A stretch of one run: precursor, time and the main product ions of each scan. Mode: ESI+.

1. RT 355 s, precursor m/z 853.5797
853.587: 100
267.057: 24
835.835: 24
360.920: 23
233.912: 21
529.158: 21
743.311: 20
753.072: 20
683.107: 19
288.915: 19
391.941: 19
442.308: 19
225.027: 18
473.129: 18
327.212: 17
397.180: 17
574.739: 17
713.430: 17
479.845: 17
496.210: 17
798.418: 17
376.226: 16
443.108: 16
226.945: 16
349.052: 16
438.978: 16
129.991: 15
338.216: 15
407.909: 15
439.362: 15
768.266: 15
851.281: 14
518.014: 14
331.902: 13
407.202: 13
844.610: 13

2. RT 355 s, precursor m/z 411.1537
183.004: 100
181.011: 82
109.102: 40
151.072: 38
256.100: 36
123.098: 35
241.157: 35
241.259: 35
137.090: 34
157.095: 34
182.013: 34
221.073: 34
291.118: 34
372.176: 34
125.013: 33
169.015: 33
210.996: 33
188.034: 33
241.107: 33
197.131: 31
247.053: 30
249.072: 30
233.096: 30
288.117: 30
333.125: 30
349.208: 30
409.241: 30
126.023: 29
184.008: 29
219.054: 28
353.128: 28
167.031: 28
209.043: 28
210.098: 28
258.117: 28
259.080: 28

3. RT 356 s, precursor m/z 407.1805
407.185: 100
181.006: 98
180.932: 55
129.064: 50
153.006: 47
373.155: 45
130.059: 43
101.927: 42
192.951: 42
141.012: 41
145.068: 40
181.117: 40
155.030: 38
142.099: 37
220.053: 37
261.067: 37
136.923: 36
171.084: 35
245.076: 35
153.067: 35
194.108: 35
207.031: 35
115.052: 34
221.097: 34
163.114: 33
183.075: 32
185.992: 32
213.004: 32
231.038: 32
262.055: 32
125.011: 31
209.118: 31
233.063: 31
247.053: 31
107.041: 29
252.147: 29

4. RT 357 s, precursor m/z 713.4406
713.444: 100
108.043: 24
203.070: 21
155.066: 15
186.090: 14
141.819: 13
655.396: 13
675.227: 13
419.234: 13
155.086: 13
174.922: 12
308.947: 12
491.826: 12
667.487: 11
315.174: 11
711.438: 11
327.226: 11
407.198: 11
125.055: 10
428.981: 10
618.406: 10
409.193: 10
701.403: 10
266.800: 10
271.155: 9
423.160: 9
550.213: 9
385.986: 9
642.306: 9
331.191: 9
491.067: 9
243.126: 9
329.152: 8
469.029: 8
274.106: 8
401.068: 8

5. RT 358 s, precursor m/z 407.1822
291.138: 100
181.000: 75
407.178: 68
163.025: 60
155.021: 57
280.063: 57
133.070: 56
361.154: 55
145.107: 53
194.108: 52
250.134: 52
147.108: 49
215.065: 49
224.955: 48
105.063: 47
257.114: 47
197.095: 44
234.118: 44
225.045: 42
304.176: 42
305.125: 42
230.101: 41
125.015: 40
180.012: 40
405.160: 39
125.929: 38
196.805: 38
96.932: 37
362.176: 37
361.128: 35
139.038: 34
187.104: 34
226.022: 34
209.124: 33
135.165: 32
194.089: 32

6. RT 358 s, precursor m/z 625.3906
625.393: 100
199.098: 11
155.065: 9
243.119: 7
531.881: 6
368.151: 6
200.099: 6
623.425: 6
156.071: 6
157.085: 6
141.059: 5
287.152: 5
429.105: 5
127.028: 5
215.086: 5
289.159: 5
621.439: 5
186.085: 5
193.128: 5
522.190: 5
245.931: 5
391.214: 5
329.802: 5
538.414: 5
171.063: 4
256.062: 4
271.156: 4
216.097: 4
259.112: 4
407.174: 4
144.037: 4
388.293: 4
168.969: 4
230.113: 4
513.268: 4
622.424: 4

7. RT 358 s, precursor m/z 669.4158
669.415: 100
260.135: 17
416.228: 15
371.174: 15
455.196: 15
435.208: 13
155.066: 13
240.971: 13
516.176: 13
134.071: 13
435.237: 12
215.060: 12
407.178: 12
483.230: 12
253.111: 11
298.211: 11
489.242: 11
168.987: 11
390.292: 10
401.164: 10
460.161: 10
552.803: 10
306.151: 9
628.145: 9
597.365: 8
284.275: 8
415.205: 8
651.336: 7
413.941: 7
654.978: 7
347.176: 6
490.943: 6
569.336: 6
467.995: 5
660.931: 5

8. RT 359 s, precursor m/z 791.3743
407.181: 100
563.830: 21
637.643: 21
405.701: 18
306.991: 18
774.629: 18
408.319: 16
325.141: 16
362.169: 16
475.347: 16
244.924: 16
361.184: 16
371.163: 15
407.238: 15
247.012: 15
492.846: 15
754.678: 14
458.118: 14
408.185: 13
215.031: 13
260.919: 13
650.737: 13
315.881: 13
409.164: 13
460.195: 12
603.055: 12
515.805: 12
438.077: 11
569.265: 11
689.352: 11
319.841: 11
768.961: 11
686.330: 10
357.145: 9
509.029: 9
712.351: 9

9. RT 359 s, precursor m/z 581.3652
581.363: 100
469.261: 8
331.177: 8
259.132: 6
111.040: 6
153.928: 5
243.122: 5
288.293: 5
267.155: 5
128.949: 5
201.080: 5
287.155: 5
172.843: 4
185.077: 4
521.535: 4
224.907: 4
559.214: 4
142.061: 4
184.108: 4
229.093: 4
146.877: 4
230.004: 4
375.215: 4
417.915: 4
578.294: 4
155.066: 4
170.088: 4
535.375: 4
569.915: 4
215.092: 4
276.940: 4
278.911: 4
347.146: 4
375.181: 4
393.231: 4
271.142: 4

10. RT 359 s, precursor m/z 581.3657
581.366: 100
200.102: 16
155.065: 10
171.066: 10
509.274: 9
358.180: 7
331.180: 7
259.116: 6
288.926: 6
376.246: 6
469.232: 6
111.040: 6
271.145: 6
417.261: 6
186.088: 6
215.089: 6
538.397: 6
243.124: 6
184.105: 6
260.113: 6
304.149: 6
347.166: 6
540.778: 6
557.681: 6
344.009: 5
524.253: 5
199.094: 5
470.233: 5
579.688: 5
142.055: 5
203.115: 5
201.072: 5
284.262: 5
141.050: 5
246.110: 5
351.052: 5

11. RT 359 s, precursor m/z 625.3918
625.394: 100
622.432: 31
166.924: 25
155.071: 21
309.101: 20
622.417: 19
187.113: 18
360.202: 18
300.022: 18
566.681: 18
215.081: 18
289.355: 17
311.047: 17
333.274: 17
315.913: 16
514.334: 16
220.934: 15
338.099: 15
577.635: 15
243.121: 15
514.239: 15
623.352: 14
614.281: 14
617.057: 14
291.825: 13
362.226: 13
238.971: 13
250.948: 13
611.207: 12
203.041: 12
259.106: 12
126.023: 11
259.164: 11
620.403: 11
315.149: 11
471.062: 11

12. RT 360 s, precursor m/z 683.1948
189.091: 100
108.045: 25
133.029: 24
190.096: 11
126.053: 7
134.027: 7
191.091: 5
357.138: 5
479.214: 5
539.247: 5
191.110: 5
449.213: 4
478.922: 4
156.082: 4
412.154: 4
327.007: 4
681.477: 4
171.168: 4
219.251: 4
573.762: 4
126.934: 4
469.837: 4
315.195: 3
251.080: 3
438.199: 3
680.437: 3
458.345: 3
223.135: 3
179.101: 3
274.129: 3
452.158: 3
452.886: 3
419.182: 3
517.118: 3
97.063: 3
303.185: 3

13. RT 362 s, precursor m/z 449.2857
449.286: 100
405.159: 24
366.142: 22
215.116: 18
188.075: 17
111.044: 16
155.103: 16
330.323: 15
171.067: 15
255.948: 14
437.174: 14
291.016: 14
263.104: 14
338.168: 14
165.052: 13
132.078: 12
140.996: 12
337.166: 12
362.794: 12
419.176: 12
107.970: 12
231.065: 12
309.998: 12
178.981: 12
287.129: 12
367.137: 12
149.002: 12
217.014: 12
273.971: 12
415.186: 12
251.004: 11
219.063: 11
401.165: 11
155.066: 11
194.017: 11
127.033: 11

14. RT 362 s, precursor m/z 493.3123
493.313: 100
405.162: 20
312.998: 18
320.793: 15
149.027: 15
339.040: 15
243.065: 13
277.014: 12
299.157: 12
365.168: 12
406.159: 12
421.218: 12
383.816: 11
157.085: 10
427.228: 10
133.066: 10
127.028: 10
205.045: 10
229.133: 10
270.945: 10
387.169: 10
437.196: 10
207.134: 10
207.989: 10
224.970: 10
288.145: 10
426.068: 10
259.116: 9
311.093: 9
344.176: 9
221.041: 8
401.170: 8
213.010: 8
381.192: 8
271.831: 8
325.067: 8

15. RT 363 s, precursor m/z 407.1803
405.260: 100
133.062: 80
293.146: 47
111.038: 44
106.069: 41
154.015: 36
208.124: 36
295.218: 36
257.047: 33
405.309: 31
105.068: 30
200.105: 30
277.014: 30
351.268: 30
181.008: 28
290.111: 28
387.138: 27
405.153: 26
316.734: 25
135.087: 24
240.169: 24
134.069: 21
401.041: 21
133.121: 13
303.036: 4

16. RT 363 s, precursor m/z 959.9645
357.152: 100
371.162: 62
937.452: 57
98.998: 51
316.200: 50
273.122: 49
373.110: 49
253.042: 44
551.022: 44
764.312: 44
293.112: 43
353.154: 43
365.118: 42
258.085: 40
349.138: 40
507.132: 40
734.973: 39
626.312: 38
358.150: 37
662.258: 37
787.016: 37
305.202: 35
371.188: 35
374.892: 35
460.863: 35
505.006: 35
527.846: 35
694.936: 34
875.105: 34
158.954: 33
359.138: 33
690.065: 33
825.351: 33
394.266: 32
570.211: 32
846.956: 32

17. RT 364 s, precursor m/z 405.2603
133.066: 100
405.259: 85
144.977: 57
333.184: 56
240.129: 55
270.313: 48
155.061: 44
385.131: 44
361.178: 42
343.198: 40
284.282: 39
204.092: 36
265.846: 36
212.079: 34
372.142: 34
325.217: 32
377.131: 32
361.261: 27
300.125: 19
185.814: 17
284.152: 11
398.947: 10

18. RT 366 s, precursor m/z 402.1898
342.170: 100
402.192: 93
300.160: 82
230.082: 78
283.156: 76
328.147: 76
212.071: 68
284.164: 62
360.177: 61
343.173: 60
282.148: 54
188.070: 51
272.095: 51
214.087: 44
233.137: 43
256.095: 39
254.123: 38
228.096: 37
200.106: 33
226.082: 33
244.095: 33
186.054: 32
258.149: 32
285.164: 31
329.161: 31
213.075: 31
156.079: 29
160.075: 29
231.088: 29
285.101: 29
227.095: 29
170.096: 27
229.069: 27
271.152: 27
144.084: 27
358.126: 27

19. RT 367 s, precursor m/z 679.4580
679.466: 100
589.738: 34
371.182: 28
447.758: 26
183.892: 25
419.190: 24
367.190: 24
422.236: 23
132.988: 22
664.934: 22
189.089: 22
217.105: 21
329.242: 21
340.401: 20
407.187: 20
568.046: 20
621.286: 20
656.539: 20
401.161: 19
285.337: 19
361.124: 19
448.007: 19
676.838: 19
406.801: 18
182.029: 18
369.157: 18
398.840: 18
410.946: 17
472.121: 16
534.060: 15
421.259: 15
433.823: 15
372.161: 14
597.307: 14
288.148: 13
359.198: 13

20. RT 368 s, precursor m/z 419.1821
419.180: 100
146.987: 22
333.100: 18
362.287: 18
321.071: 16
364.225: 15
133.102: 15
231.126: 14
189.119: 14
145.064: 13
235.003: 12
172.114: 11
361.007: 11
195.028: 10
374.692: 9
256.907: 8
389.087: 7
282.821: 7
179.138: 6
285.102: 3

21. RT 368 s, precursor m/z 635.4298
635.433: 100
371.148: 25
283.260: 21
107.047: 21
475.279: 21
523.260: 20
315.167: 20
317.082: 20
551.275: 20
331.257: 19
307.089: 18
342.826: 18
552.149: 18
344.069: 18
626.038: 18
499.324: 17
354.892: 16
365.168: 16
291.003: 15
566.122: 15
621.316: 15
459.855: 14
467.118: 13
292.911: 13
300.163: 13
226.939: 12
371.363: 12
527.101: 12
283.213: 11
347.117: 11
468.870: 11
414.850: 7
459.960: 2

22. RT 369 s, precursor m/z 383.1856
311.200: 100
383.181: 95
267.144: 68
268.145: 64
117.894: 54
257.169: 54
312.204: 51
161.097: 51
238.103: 44
183.084: 42
226.112: 40
354.152: 40
201.052: 38
138.917: 38
309.988: 38
190.089: 36
226.172: 36
233.873: 36
189.100: 35
239.147: 35
248.068: 35
314.108: 35
224.115: 34
103.053: 34
179.087: 34
251.118: 34
283.200: 33
147.039: 32
167.086: 32
187.075: 32
159.040: 31
163.079: 31
228.074: 31
119.090: 30
188.086: 30
213.094: 30

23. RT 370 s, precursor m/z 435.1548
104.058: 100
220.926: 98
232.050: 84
276.785: 76
369.187: 76
242.073: 73
264.109: 73
371.187: 73
139.036: 71
383.267: 71
273.158: 69
137.063: 67
301.130: 67
321.178: 65
356.225: 65
234.064: 63
278.022: 63
352.243: 63
372.250: 61
405.173: 61
243.192: 55
250.179: 51
330.345: 49
389.169: 49
179.029: 39
385.976: 39
370.141: 25

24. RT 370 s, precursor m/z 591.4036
591.404: 100
351.134: 34
404.257: 34
570.312: 33
357.137: 32
259.055: 30
365.126: 29
456.115: 29
382.885: 28
507.841: 28
429.420: 27
353.319: 26
236.988: 25
237.104: 25
437.229: 25
337.108: 24
346.110: 24
358.060: 23
366.127: 23
374.827: 22
389.177: 22
448.817: 21
588.835: 21
375.063: 21
371.164: 20
407.191: 20
229.200: 19
107.924: 19
123.113: 19
370.922: 19
432.278: 18
373.180: 17
343.124: 16
457.157: 15
207.957: 13
382.912: 13

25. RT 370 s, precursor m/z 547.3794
547.384: 100
140.142: 24
333.057: 24
259.116: 22
239.125: 17
249.151: 17
276.061: 17
333.137: 17
314.825: 17
316.961: 17
248.124: 16
305.172: 16
277.846: 15
541.232: 15
344.848: 14
384.199: 13
394.314: 13
255.159: 12
284.088: 12
502.339: 11
545.421: 9
123.983: 8
107.964: 7
545.612: 4
522.846: 3

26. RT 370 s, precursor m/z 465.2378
267.103: 100
293.116: 75
157.096: 67
115.049: 52
376.316: 42
419.177: 37
183.000: 29
199.147: 29
265.085: 28
431.120: 25
266.102: 25
171.827: 24
266.794: 24
320.127: 24
166.061: 23
299.154: 23
275.099: 22
240.882: 22
377.193: 21
123.116: 20
227.122: 20
321.110: 20
437.171: 20
167.088: 19
322.127: 19
383.151: 19
401.170: 18
193.075: 18
268.102: 18
223.079: 17
294.129: 17
264.071: 17
265.126: 17
361.136: 17
204.929: 16
267.064: 16

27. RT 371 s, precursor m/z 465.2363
157.099: 100
115.052: 44
199.140: 33
268.113: 29
267.107: 26
401.201: 26
293.117: 25
225.132: 24
185.020: 23
266.091: 23
265.085: 22
195.081: 22
267.068: 22
313.016: 22
151.126: 20
213.014: 20
383.159: 20
403.277: 19
207.117: 18
211.109: 18
276.081: 18
234.019: 18
277.011: 18
405.114: 18
177.059: 17
292.976: 17
287.946: 17
381.197: 17
167.109: 16
179.085: 16
274.011: 16
295.116: 16
195.028: 15
223.079: 15
281.127: 15
241.084: 15

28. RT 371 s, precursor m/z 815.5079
815.515: 100
278.195: 11
372.162: 11
170.079: 10
155.063: 10
584.950: 10
365.134: 10
645.303: 10
111.040: 9
274.140: 9
316.236: 9
483.884: 9
723.141: 9
513.344: 9
293.239: 9
112.049: 8
604.520: 8
411.040: 8
802.560: 8
357.142: 8
699.293: 8
156.946: 8
173.790: 8
215.031: 8
271.162: 8
584.156: 8
371.168: 8
753.331: 8
199.135: 7
459.834: 7
645.045: 7
786.431: 7
392.463: 7
801.168: 7
429.107: 7
593.137: 7

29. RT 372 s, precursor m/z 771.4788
771.486: 100
685.378: 20
322.106: 12
210.913: 11
768.834: 11
357.165: 11
535.129: 11
218.083: 10
317.176: 10
409.086: 10
331.175: 10
603.170: 10
419.236: 10
371.160: 9
439.096: 9
480.257: 9
704.118: 9
699.404: 9
711.568: 9
414.871: 9
288.899: 8
420.872: 8
224.890: 8
456.703: 8
666.764: 8
303.141: 8
508.264: 8
543.086: 8
686.389: 8
347.879: 8
380.184: 7
548.364: 7
551.813: 7
671.352: 7
705.326: 7
435.322: 7

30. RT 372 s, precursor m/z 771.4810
771.489: 100
371.166: 7
357.160: 6
199.090: 5
200.119: 5
391.199: 5
685.373: 5
681.819: 4
359.210: 4
365.149: 4
428.797: 4
170.089: 4
479.233: 4
530.846: 4
435.242: 4
419.252: 4
485.702: 4
226.946: 4
287.152: 4
627.793: 4
523.265: 4
733.303: 4
335.236: 4
518.831: 4
165.011: 3
371.206: 3
581.052: 3
107.985: 3
233.204: 3
507.277: 3
507.344: 3
686.369: 3
141.055: 3
447.043: 3
508.295: 3
184.098: 3

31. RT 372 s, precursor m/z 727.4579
727.461: 100
199.090: 15
371.170: 12
201.106: 9
357.151: 9
209.265: 9
160.033: 8
259.106: 8
220.926: 8
401.245: 8
201.069: 8
501.234: 8
271.149: 8
507.281: 8
666.636: 8
725.128: 8
394.338: 7
488.826: 7
680.988: 7
172.088: 7
287.149: 7
373.161: 7
133.093: 6
211.957: 6
274.136: 6
439.146: 6
508.277: 6
309.914: 6
365.191: 6
375.178: 6
405.166: 6
453.255: 6
177.048: 6
244.125: 6
304.879: 6
327.933: 6

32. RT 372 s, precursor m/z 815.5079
815.517: 100
351.186: 19
646.340: 18
647.712: 18
468.138: 16
689.370: 16
538.125: 15
260.139: 15
265.966: 15
611.114: 14
298.150: 13
429.370: 13
398.268: 13
475.202: 13
809.346: 13
496.823: 12
315.185: 12
329.124: 12
288.061: 12
372.162: 12
401.181: 12
619.230: 11
680.479: 11
438.208: 11
399.250: 10
693.694: 10
721.493: 10
493.069: 10
514.199: 10
798.280: 10
567.302: 10
585.363: 10
603.135: 10
737.140: 9
538.767: 9
744.426: 9

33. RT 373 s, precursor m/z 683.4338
683.432: 100
199.099: 15
331.163: 12
680.474: 12
191.883: 11
275.096: 11
419.113: 11
371.167: 11
143.033: 10
112.051: 10
165.090: 10
351.153: 10
410.943: 10
421.227: 9
239.023: 9
353.174: 9
441.715: 9
312.914: 9
640.342: 9
679.456: 9
597.362: 8
315.182: 8
639.300: 8
184.108: 8
299.161: 8
334.927: 8
407.163: 8
625.362: 8
243.115: 7
468.263: 7
640.297: 7
387.115: 7
277.070: 7
420.243: 7
641.038: 7
681.440: 7

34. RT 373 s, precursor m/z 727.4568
727.459: 100
641.352: 7
185.077: 5
642.358: 4
375.203: 4
271.152: 4
227.123: 4
246.099: 4
214.120: 3
464.240: 3
480.251: 3
138.837: 3
464.274: 3
392.221: 3
326.744: 3
158.967: 3
205.014: 3
243.117: 3
500.382: 3
207.105: 3
687.557: 3
172.075: 3
230.119: 3
244.124: 3
189.015: 3
215.104: 3
223.117: 3
331.157: 3
243.003: 3
218.003: 2
275.115: 2
463.257: 2
577.305: 2
189.086: 2
288.140: 2
627.345: 2

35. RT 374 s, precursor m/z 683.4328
683.434: 100
597.326: 14
497.728: 8
392.864: 8
419.225: 8
111.037: 7
155.068: 7
262.102: 7
149.138: 7
172.072: 7
639.351: 7
347.165: 7
598.313: 7
358.938: 6
553.220: 6
183.099: 6
215.104: 6
557.319: 6
171.063: 6
230.107: 6
186.079: 6
199.096: 6
228.125: 6
359.156: 6
439.153: 6
624.693: 6
644.341: 6
670.679: 6
243.118: 5
287.145: 5
437.199: 5
463.241: 5
583.308: 5
271.148: 5
331.159: 5
540.861: 5

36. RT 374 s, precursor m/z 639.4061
639.404: 100
553.286: 15
597.234: 15
142.061: 14
375.201: 14
186.088: 11
210.794: 10
215.133: 10
303.139: 10
359.155: 9
123.940: 9
215.086: 9
371.167: 8
529.062: 8
383.184: 7
391.191: 7
259.106: 7
580.887: 7
360.232: 7
421.324: 7
470.872: 7
560.307: 7
636.614: 7
484.145: 7
345.206: 6
614.942: 6
637.473: 6
287.149: 6
227.131: 6
291.230: 6
293.245: 6
328.196: 6
357.149: 6
554.290: 6
607.875: 6
241.943: 6

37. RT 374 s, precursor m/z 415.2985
415.303: 100
140.959: 62
197.215: 59
257.909: 49
200.077: 42
371.161: 41
372.173: 38
95.087: 35
357.152: 35
134.089: 33
225.840: 32
312.980: 31
105.071: 29
264.905: 29
300.926: 29
313.167: 24
315.704: 23
333.696: 23
413.784: 23
317.659: 22
239.965: 15
245.847: 12
374.160: 12
400.340: 8
401.093: 6
311.173: 5

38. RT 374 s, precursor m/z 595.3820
595.381: 100
185.076: 20
111.048: 18
216.095: 16
555.338: 16
215.092: 16
164.850: 15
525.301: 15
218.895: 15
335.124: 14
372.180: 14
371.165: 14
509.274: 14
521.294: 14
183.097: 13
214.118: 13
243.117: 13
519.301: 13
381.200: 13
158.964: 12
404.832: 12
474.142: 12
227.965: 12
303.060: 11
447.261: 11
174.998: 11
355.075: 10
488.139: 10
551.055: 10
587.811: 10
319.194: 9
361.155: 9
198.969: 9
123.111: 9
383.913: 9
551.307: 9

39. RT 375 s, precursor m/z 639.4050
639.406: 100
553.293: 14
554.285: 12
361.197: 9
287.144: 8
301.147: 8
567.309: 8
243.120: 8
513.266: 8
555.334: 6
514.072: 6
173.042: 6
457.200: 6
372.171: 5
227.128: 5
554.935: 5
173.194: 5
520.150: 5
316.175: 5
143.088: 5
303.112: 5
331.171: 5
602.020: 5
442.313: 5
464.682: 5
529.209: 5
201.086: 5
271.165: 5
323.017: 4
512.390: 4
127.035: 4
252.125: 4
267.259: 4
618.699: 4
140.956: 4
634.417: 4

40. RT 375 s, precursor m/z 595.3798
595.377: 100
318.125: 19
509.271: 17
331.185: 17
184.105: 13
235.849: 13
127.993: 13
472.156: 13
200.105: 13
257.139: 12
383.177: 12
107.964: 12
259.135: 12
247.892: 11
321.131: 11
156.077: 11
183.776: 11
336.126: 10
317.120: 10
380.882: 10
417.790: 10
566.605: 10
469.249: 10
497.697: 10
510.300: 10
574.750: 10
243.123: 10
155.069: 9
214.121: 9
427.219: 9
200.829: 9
230.108: 9
371.154: 9
376.088: 9
403.196: 9
530.075: 9

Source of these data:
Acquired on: maXis
Method: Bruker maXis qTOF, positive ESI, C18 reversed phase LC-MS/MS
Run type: standard
Material: natural product library compound MLS001140934
Data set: NIH Natural Products Library
MassIVE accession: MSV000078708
